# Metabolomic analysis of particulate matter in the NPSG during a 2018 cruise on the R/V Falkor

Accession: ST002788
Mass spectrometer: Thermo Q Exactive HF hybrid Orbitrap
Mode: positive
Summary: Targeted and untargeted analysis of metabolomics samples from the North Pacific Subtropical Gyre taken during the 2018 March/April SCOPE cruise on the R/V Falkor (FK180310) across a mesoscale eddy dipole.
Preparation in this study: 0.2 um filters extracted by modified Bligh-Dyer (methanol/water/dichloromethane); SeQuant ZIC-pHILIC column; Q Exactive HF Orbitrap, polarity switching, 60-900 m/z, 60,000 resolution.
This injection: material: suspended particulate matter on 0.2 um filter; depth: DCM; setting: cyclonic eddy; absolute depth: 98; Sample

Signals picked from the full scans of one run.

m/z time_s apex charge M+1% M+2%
170.010 557 6.5e4 - - -
523.563 557 4.0e4 - - -
71.061 557 3.7e4 - - -
760.028 557 3.6e4 - - -
185.981 557 3.4e4 - - -
309.041 557 3.1e4 - - -
95.044 558 2.5e5 - - -
158.981 558 2.1e5 - - -
111.039 558 1.7e5 - - -
114.559 558 1.3e5 - - -
102.034 558 1.1e5 - - -
117.955 558 8.8e4 - - -
73.532 558 8.4e4 - - -
367.094 558 7.6e4 - - -
122.547 558 7.0e4 - - -
181.986 558 6.8e4 - - -
219.960 558 3.9e4 - - -
115.958 559 2.5e5 - - -
94.546 559 2.0e5 - - -
209.987 559 1.5e5 - - -
168.961 559 1.3e5 - - -
101.071 559 1.2e5 - - -
98.072 559 8.2e4 - - -
145.108 559 6.8e4 - - -
293.931 559 3.4e4 - - -
174.995 560 1.3e5 - - -
363.553 560 1.1e5 - - -
211.984 560 1.0e5 - - -
558.051 560 9.3e4 - - -
176.992 560 5.0e4 - - -
100.087 560 4.6e4 - - -
133.968 560 4.3e4 - - -
291.038 560 4.3e4 - - -
606.560 560 4.0e4 - - -
602.067 560 3.9e4 - - -
339.547 560 3.5e4 - - -
742.564 560 3.2e4 - - -
759.028 560 3.1e4 - - -
184.968 561 4.5e4 - - -
359.509 561 3.1e4 - - -
121.089 563 6.6e4 - - -
396.045 563 3.1e4 - - -
104.082 564 1.4e5 - - -
192.123 564 1.3e5 - - -
581.557 564 3.1e4 - - -
181.069 565 1.0e5 - - -
878.068 565 9.8e4 - - -
175.108 565 7.5e4 - - -
93.022 565 5.1e4 - - -
556.554 565 3.6e4 - - -
76.027 566 4.8e4 - - -
249.185 568 4.0e4 - - -
577.564 568 3.8e4 - - -
117.055 569 2.2e5 - - -
128.983 569 3.5e4 - - -
209.981 571 4.7e4 - - -
164.960 572 1.4e5 - - -
186.971 572 3.7e4 - - -
761.026 572 3.5e4 - - -
166.957 573 1.6e5 - - -
156.033 573 8.0e4 - - -
195.010 575 1.7e5 - - -
171.994 575 5.7e4 - - -
172.007 575 4.8e4 - - -
182.970 575 3.7e4 - - -
198.004 576 2.7e5 - - -
162.076 576 1.8e5 - - -
207.984 576 1.2e5 - - -
205.986 576 9.3e4 - - -
720.019 576 6.5e4 - - -
150.076 576 4.3e4 - - -
343.006 576 3.9e4 - - -
269.105 577 1.6e5 - - -
183.984 577 8.5e4 - - -
718.022 577 6.8e4 - - -
133.074 577 6.4e4 - - -
114.067 577 4.9e4 - - -
157.987 577 3.6e4 - - -
170.958 578 8.4e4 - - -
716.025 578 6.1e4 - - -
722.016 578 3.5e4 - - -
345.003 578 3.2e4 - - -
316.056 579 1.0e5 - - -
184.073 579 3.6e4 - - -
318.053 579 5.0e4 - - -
141.001 579 3.3e4 - - -
348.071 580 4.0e4 - - -
289.930 581 1.6e5 1 29 60
287.932 581 9.4e4 - - -
293.931 581 3.7e4 - - -
159.077 582 7.9e4 - - -
198.124 582 7.2e4 - - -
252.904 582 5.0e4 - - -
130.086 583 2.2e5 - - -
158.077 583 1.1e5 - - -
198.965 583 1.1e5 - - -
294.885 583 8.6e4 - - -
200.962 583 7.5e4 - - -
197.096 583 6.3e4 - - -
296.882 583 5.9e4 - - -
